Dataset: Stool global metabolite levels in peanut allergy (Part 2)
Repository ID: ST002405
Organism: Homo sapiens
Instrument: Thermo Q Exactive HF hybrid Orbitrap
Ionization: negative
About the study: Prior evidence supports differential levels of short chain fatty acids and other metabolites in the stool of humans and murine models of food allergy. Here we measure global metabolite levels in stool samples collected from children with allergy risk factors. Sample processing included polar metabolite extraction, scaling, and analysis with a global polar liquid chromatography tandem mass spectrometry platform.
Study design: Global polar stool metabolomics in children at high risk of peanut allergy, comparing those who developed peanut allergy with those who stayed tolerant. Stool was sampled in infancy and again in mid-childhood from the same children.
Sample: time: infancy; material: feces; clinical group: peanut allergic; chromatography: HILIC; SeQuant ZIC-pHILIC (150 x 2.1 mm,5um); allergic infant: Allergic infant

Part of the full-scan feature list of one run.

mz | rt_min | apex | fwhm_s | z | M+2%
191.0554 | 7.86 | 7.2e4 | 10 | - | -
129.0547 | 7.86 | 7.1e4 | 13 | - | -
259.1186 | 7.86 | 7.0e4 | 6 | - | -
223.0977 | 7.86 | 6.7e4 | 9 | - | -
96.9688 | 7.86 | 6.7e4 | 41 | - | -
221.0540 | 7.86 | 6.6e4 | 11 | - | -
121.7905 | 7.86 | 6.4e4 | 10 | - | -
77.9466 | 7.86 | 6.0e4 | 10 | - | -
128.3517 | 7.86 | 5.8e4 | 8 | - | -
86.3667 | 7.86 | 5.4e4 | 8 | - | -
87.0295 | 7.86 | 5.4e4 | 19 | - | -
191.0302 | 7.88 | 3.2e5 | 8 | - | -
268.0937 | 7.88 | 3.1e5 | 8 | - | -
129.0317 | 7.88 | 2.6e5 | 11 | - | -
228.0986 | 7.88 | 2.5e5 | 27 | - | -
115.0756 | 7.88 | 2.5e5 | 36 | - | -
399.1878 | 7.88 | 2.5e5 | 11 | 1 | -
279.0598 | 7.88 | 2.3e5 | 6 | - | -
212.0170 | 7.88 | 2.1e5 | 11 | - | -
230.1029 | 7.88 | 1.8e5 | 10 | - | -
202.0464 | 7.88 | 1.7e5 | 8 | - | -
133.0497 | 7.88 | 1.7e5 | 15 | - | -
274.1410 | 7.88 | 1.6e5 | 14 | - | -
595.1306 | 7.88 | 1.3e5 | 10 | - | -
171.1386 | 7.88 | 1.3e5 | 24 | - | -
230.1139 | 7.88 | 1.1e5 | 13 | - | -
121.0399 | 7.88 | 1.1e5 | 10 | - | -
134.0481 | 7.88 | 1.1e5 | 8 | - | -
279.6229 | 7.88 | 8.6e4 | 15 | - | -
116.0708 | 7.88 | 8.1e4 | 19 | - | -
218.0665 | 7.88 | 8.0e4 | 11 | - | -
304.1036 | 7.88 | 7.9e4 | 13 | - | -
290.1357 | 7.88 | 7.8e4 | 18 | - | -
430.2024 | 7.88 | 7.4e4 | 10 | - | -
117.0183 | 7.88 | 7.2e4 | 10 | - | -
282.0730 | 7.88 | 6.8e4 | 8 | - | -
948.8620 | 7.88 | 6.6e4 | 11 | - | -
199.0210 | 7.88 | 6.6e4 | 5 | - | -
411.1518 | 7.91 | 3.2e5 | 13 | - | -
127.6910 | 7.91 | 2.1e5 | 6 | - | -
